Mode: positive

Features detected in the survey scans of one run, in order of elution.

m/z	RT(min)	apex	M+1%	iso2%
674.826	2.95	5.9e3	67	-
671.809	2.95	5.2e3	84	-
633.320	2.95	4.1e3	70	-
576.542	2.95	3.7e3	-	-
394.228	2.95	3.5e3	-	-
462.273	2.95	3.5e3	-	-
554.277	2.95	3.2e3	-	-
422.557	2.96	1.3e4	71	-
272.933	2.96	7.8e3	-	-
654.567	2.96	4.5e3	-	-
555.959	2.96	4.1e3	113	-
185.114	2.96	3.9e3	-	-
303.184	2.96	3.6e3	-	-
633.325	2.96	3.4e3	83	-
654.321	2.96	3.2e3	103	-
441.507	2.96	1.3e4	-	-
441.760	2.96	1.2e4	29	-
302.204	2.96	4.0e3	-	-
158.027	2.97	2.2e4	-	-
588.344	2.97	9.1e3	84	-
120.080	2.97	8.4e3	-	-
277.117	2.97	7.9e3	-	-
442.014	2.97	6.9e3	-	-
280.170	2.97	5.5e3	-	-
569.313	2.97	1.5e4	23	-
255.942	2.97	1.1e4	-	-
257.975	2.97	4.4e3	-	-
360.213	2.98	5.9e3	-	-
416.555	2.98	5.4e3	78	-
621.984	2.98	5.1e3	-	-
344.157	2.98	4.3e3	-	-
373.241	2.98	4.2e3	-	-
374.228	2.98	1.1e4	-	-
504.928	2.98	6.6e3	77	-
468.967	2.98	5.9e3	-	-
273.951	2.98	5.2e3	-	-
468.717	2.98	5.0e3	65	-
498.021	2.98	3.2e3	-	-
658.870	2.98	3.2e3	-	-
611.969	2.99	1.5e4	113	-
459.981	2.99	9.1e3	-	-
555.355	2.99	7.6e3	61	-
357.671	2.99	3.2e3	-	-
437.253	3.00	8.8e3	45	-
332.218	3.00	4.3e3	-	-
303.189	3.00	4.0e3	-	-
275.138	3.00	3.1e3	-	-
257.164	3.00	7.6e3	-	-
625.320	3.00	5.2e3	32	-
260.080	3.00	4.4e3	-	-
524.780	3.01	1.3e4	55	-
344.252	3.01	4.8e3	-	-
342.237	3.01	4.8e3	-	-
346.231	3.01	4.3e3	-	-
316.053	3.02	2.1e4	-	-
188.919	3.02	1.5e4	-	-
318.875	3.02	1.0e4	-	-
194.153	3.02	1.0e4	-	-
231.907	3.02	6.9e3	-	-
77.037	3.02	5.9e3	-	-
216.952	3.02	3.3e3	-	-
272.933	3.02	7.7e3	-	-
765.385	3.02	3.9e3	33	-
493.213	3.02	3.1e3	89	-
255.945	3.03	1.3e4	-	-
328.163	3.03	8.6e3	53	-
158.961	3.03	5.8e3	-	-
483.758	3.03	4.6e3	51	-
494.750	3.03	9.3e3	-	-
613.336	3.03	7.7e3	29	-
516.608	3.03	6.2e3	-	-
488.267	3.03	6.0e3	-	-
491.745	3.03	5.8e3	57	-
288.075	3.03	4.4e3	-	-
608.385	3.04	1.5e4	28	-
301.106	3.04	1.5e4	13	-
204.122	3.04	1.4e4	10	-
605.318	3.04	1.3e4	100	-
907.470	3.04	1.2e4	90	-
617.967	3.04	8.8e3	110	-
463.729	3.04	7.2e3	70	-
445.186	3.04	6.7e3	-	-
612.654	3.04	4.7e3	-	-
272.098	3.04	3.9e3	-	-
160.063	3.04	3.9e3	-	-
310.058	3.04	3.2e3	-	-
193.034	3.04	3.2e3	-	-
142.554	3.04	3.1e3	-	-
908.470	3.04	5.3e3	-	-
209.127	3.04	4.6e3	-	-
130.544	3.04	4.2e3	-	-
324.188	3.05	3.6e3	-	-
318.179	3.05	7.0e3	-	-
548.588	3.05	3.7e3	90	-
539.789	3.06	7.3e3	97	-
540.546	3.06	3.2e3	-	-
394.178	3.06	1.1e4	-	-
540.043	3.06	1.1e4	-	-
645.079	3.06	4.3e3	-	-
719.383	3.06	3.2e3	110	-
